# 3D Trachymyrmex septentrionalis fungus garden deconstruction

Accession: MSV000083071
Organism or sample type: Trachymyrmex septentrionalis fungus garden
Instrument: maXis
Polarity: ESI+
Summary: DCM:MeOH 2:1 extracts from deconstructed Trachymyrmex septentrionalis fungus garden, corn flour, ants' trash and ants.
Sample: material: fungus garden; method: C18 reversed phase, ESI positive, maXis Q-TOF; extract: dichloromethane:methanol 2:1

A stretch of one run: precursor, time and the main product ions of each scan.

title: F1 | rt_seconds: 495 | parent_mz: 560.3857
m/z	abundance
197.0378	48
215.0464	39
291.0775	95
347.1398	417
348.1422	51
403.2026	999
404.2092	233
405.1947	39
459.2655	423
460.2656	119
515.3301	77
516.3257	44
$$$$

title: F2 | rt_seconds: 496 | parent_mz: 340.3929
m/z	abundance
256.2639	170
257.2670	47
298.3097	204
299.3115	43
338.3438	47
340.3929	999
$$$$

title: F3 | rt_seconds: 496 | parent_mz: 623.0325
m/z	abundance
269.9390	45
287.9480	51
289.9442	70
290.9276	43
329.9551	51
331.9530	110
333.9492	52
351.9592	101
393.9708	217
395.9676	45
413.9771	179
415.9722	146
455.9866	210
457.9865	71
475.9962	228
477.9899	354
478.9904	45
540.0070	999
541.0096	91
558.0165	347
620.7051	63
623.0317	935
$$$$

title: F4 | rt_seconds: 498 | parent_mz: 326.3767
m/z	abundance
107.0850	47
121.1016	51
151.1603	47
172.1113	33
173.1323	33
179.0414	39
185.1357	32
189.0013	31
199.1434	39
219.0552	31
241.0574	31
242.0578	35
284.3360	140
286.0818	50
308.0197	31
324.3203	87
326.3754	999
$$$$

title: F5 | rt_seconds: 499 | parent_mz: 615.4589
m/z	abundance
135.1177	19
165.1618	19
185.0903	16
195.1014	58
209.1082	23
235.1145	42
279.0882	18
303.2292	24
317.2089	36
319.2214	46
333.2047	75
335.2177	309
336.2231	81
338.2135	16
340.3980	23
499.2862	21
555.3458	17
583.4003	24
612.4482	21
613.4458	61
613.5667	23
615.4567	999
$$$$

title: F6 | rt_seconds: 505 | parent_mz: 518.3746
m/z	abundance
249.0676	67
305.1293	292
306.1315	45
361.1917	999
362.1947	215
417.2544	388
418.2578	87
473.3173	124
474.3208	39
$$$$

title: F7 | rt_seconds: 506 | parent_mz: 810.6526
m/z	abundance
305.1295	52
340.3932	999
341.3975	175
361.1925	501
362.1956	112
417.2542	570
418.2589	146
473.3177	369
474.3196	124
$$$$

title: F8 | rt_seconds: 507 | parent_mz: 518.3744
m/z	abundance
249.0639	59
305.1292	369
306.1319	49
361.1918	999
362.1949	253
363.1995	65
417.2549	358
418.2593	128
473.3167	107
$$$$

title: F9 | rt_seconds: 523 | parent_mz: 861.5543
m/z	abundance
149.0625	52
163.1110	86
192.0702	44
219.1750	76
259.1698	142
265.0077	62
283.0197	999
284.0235	176
285.0157	47
415.1750	467
416.1780	147
441.2959	69
471.2368	299
472.2413	153
527.2995	316
528.3076	63
575.5069	139
576.5100	68
619.2922	60
675.3478	84
731.4125	51
858.5184	70
$$$$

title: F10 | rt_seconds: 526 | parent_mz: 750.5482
m/z	abundance
184.0751	20
320.2546	8
496.3222	9
750.5479	999
$$$$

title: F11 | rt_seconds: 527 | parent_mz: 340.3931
m/z	abundance
102.0919	18
116.1072	14
338.3410	345
340.3922	999
$$$$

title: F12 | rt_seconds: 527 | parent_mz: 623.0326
m/z	abundance
269.9394	59
287.9451	51
289.9424	45
290.9251	56
291.9378	51
331.9529	99
351.9593	78
353.9531	47
393.9700	210
395.9652	40
413.9748	112
415.9725	109
455.9872	158
457.9821	49
475.9924	224
477.9904	372
478.9904	54
540.0062	970
541.0081	111
558.0162	324
620.7071	108
623.0314	999
$$$$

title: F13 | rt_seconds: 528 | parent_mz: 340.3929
m/z	abundance
97.0689	5
100.0769	11
135.1137	8
137.1338	6
142.1305	10
145.0972	6
165.0583	6
191.1741	8
261.2664	6
280.2991	6
303.3057	6
320.3318	6
337.3248	6
338.2679	6
338.3409	130
340.3932	999
$$$$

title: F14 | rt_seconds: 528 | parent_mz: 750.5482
m/z	abundance
146.1187	5
146.9826	5
147.1270	5
165.0968	6
177.1134	8
184.0756	43
185.0420	16
185.0806	12
274.1950	5
279.2064	6
311.1979	6
320.2646	11
331.2914	6
338.1870	6
340.3930	6
368.3673	5
496.3167	14
496.9649	6
497.3357	8
570.4836	8
747.8388	6
750.5490	999
$$$$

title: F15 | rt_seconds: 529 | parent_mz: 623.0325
m/z	abundance
125.9938	43
287.9519	40
289.9442	64
329.9576	41
331.9563	107
351.9610	78
353.9572	55
373.9639	48
393.9691	179
395.9613	41
413.9782	151
415.9705	126
455.9867	187
457.9808	57
475.9926	225
477.9892	390
478.9877	46
540.0065	909
541.0074	117
558.0159	319
620.7082	128
623.0320	999
$$$$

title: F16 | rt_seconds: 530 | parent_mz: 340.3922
m/z	abundance
95.0890	6
98.0977	5
123.1203	5
177.1646	5
182.1846	6
198.1805	9
321.3164	8
338.3404	100
340.3917	999
$$$$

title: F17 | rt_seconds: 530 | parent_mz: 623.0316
m/z	abundance
289.9424	53
309.9516	50
329.9615	41
331.9531	89
341.2053	60
351.9589	83
353.9549	62
373.9622	45
393.9693	199
395.9642	42
413.9745	141
415.9721	150
455.9865	185
457.9853	58
475.9914	228
477.9884	374
540.0054	999
541.0092	104
558.0148	317
559.0155	44
620.7042	126
623.0309	956
$$$$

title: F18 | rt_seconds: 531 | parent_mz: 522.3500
m/z	abundance
97.1045	488
135.1176	295
251.0444	256
252.0475	845
253.0411	567
254.0536	269
282.2784	285
298.3470	354
308.1152	953
309.1045	619
311.1007	305
350.2052	406
354.4122	344
363.1653	426
364.1743	999
365.1815	953
366.1750	563
421.2385	259
519.3837	337
519.4640	390
520.3653	285
520.5750	878
$$$$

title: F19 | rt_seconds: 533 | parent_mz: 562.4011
m/z	abundance
149.1358	67
159.1230	33
251.0488	105
252.0535	56
256.2990	40
281.2896	56
282.2790	106
284.3340	133
307.1094	402
308.1152	54
310.3146	48
312.3591	91
340.3898	49
363.1713	999
364.1779	227
381.1849	37
419.2362	336
420.2443	83
475.2970	51
476.3050	34
559.5006	98
560.4941	84
$$$$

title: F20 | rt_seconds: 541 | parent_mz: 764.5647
m/z	abundance
164.0121	6
184.0725	78
185.0794	11
319.1400	6
334.2744	9
391.3093	5
485.3175	6
496.3282	12
497.3277	5
575.4959	16
576.5073	13
584.5059	6
764.5640	999
$$$$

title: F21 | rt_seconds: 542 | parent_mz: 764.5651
m/z	abundance
135.1157	25
166.0706	19
184.0740	495
185.0748	55
215.1815	24
282.3148	28
289.1188	18
317.2067	49
355.2284	19
368.3496	20
455.3174	18
497.2828	21
497.3363	18
575.5063	70
576.5142	65
577.5173	34
597.4588	30
625.4982	19
706.6343	28
762.4425	28
762.5891	28
764.5668	999
$$$$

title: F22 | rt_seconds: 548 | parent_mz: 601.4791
m/z	abundance
136.0212	10
161.1358	7
213.0104	10
219.1768	8
220.1780	9
249.1229	8
262.2493	8
293.1407	7
303.2257	15
319.2248	136
320.2278	18
321.2397	182
322.2422	30
323.2535	8
431.3588	8
557.4863	11
598.4368	7
598.5005	13
599.4430	31
599.4920	35
599.5152	38
601.4785	999
$$$$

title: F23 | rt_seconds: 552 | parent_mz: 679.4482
m/z	abundance
282.2781	179
383.1403	128
437.1792	215
439.1991	306
455.1948	71
493.2448	482
494.2461	227
495.2631	373
496.2662	104
511.2592	374
512.2625	211
549.3122	999
550.3149	371
551.3292	115
567.3250	227
568.3272	176
605.3768	456
606.3829	233
623.3793	127
624.3960	67
661.4301	263
662.4345	130
$$$$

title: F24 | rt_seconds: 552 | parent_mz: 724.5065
m/z	abundance
206.1886	270
234.2241	126
439.2031	210
493.2458	245
495.2618	312
511.2606	587
512.2575	279
549.3094	414
550.3153	199
551.3258	405
567.3229	999
568.3257	382
605.3745	538
606.3777	310
607.3890	167
623.3835	811
624.3890	355
661.4385	536
662.4424	279
663.4556	109
679.4501	782
680.4578	371
$$$$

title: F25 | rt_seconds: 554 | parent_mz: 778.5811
m/z	abundance
184.0739	48
496.3183	11
598.5156	6
778.5814	999
$$$$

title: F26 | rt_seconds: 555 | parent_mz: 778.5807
m/z	abundance
184.0737	34
219.1723	6
496.3222	9
778.5803	999
$$$$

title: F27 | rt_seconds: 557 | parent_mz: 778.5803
m/z	abundance
104.1105	5
124.0936	6
179.1085	5
184.0721	87
207.9994	5
219.1781	14
347.1831	6
348.2817	7
355.0698	7
473.3484	5
496.3274	9
556.4278	5
575.5039	8
616.5241	7
775.5712	7
775.8842	6
776.5316	6
778.5809	999
$$$$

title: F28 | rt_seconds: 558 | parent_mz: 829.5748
m/z	abundance
130.0888	64
171.1188	69
243.1343	103
324.2085	111
486.3568	72
660.3833	86
687.4465	64
688.4544	89
716.4378	365
717.4510	249
718.4607	118
726.4901	130
729.5173	79
754.4881	272
755.4982	999
756.5009	644
757.5194	96
773.5103	146
775.5192	72
811.5764	119
812.5721	130
827.5828	77
$$$$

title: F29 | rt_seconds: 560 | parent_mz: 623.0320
m/z	abundance
289.9460	55
290.9270	58
291.9380	43
329.9567	42
331.9532	86
351.9603	96
352.9467	38
373.9652	37
393.9718	214
395.9656	56
413.9759	167
415.9702	142
455.9868	221
457.9827	56
475.9945	212
477.9898	325
478.9846	38
540.0054	999
541.0109	124
558.0167	340
620.7013	180
623.0309	887
$$$$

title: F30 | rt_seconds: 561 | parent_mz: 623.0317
m/z	abundance
289.9388	47
290.9257	72
311.9454	61
329.9557	55
331.9542	75
333.9527	73
351.9614	91
352.9389	64
353.9548	49
391.9715	47
393.9704	189
395.9684	68
413.9804	116
415.9712	159
455.9874	191
475.9907	236
477.9902	431
540.0062	969
541.0087	97
558.0165	306
620.7063	222
623.0324	999
$$$$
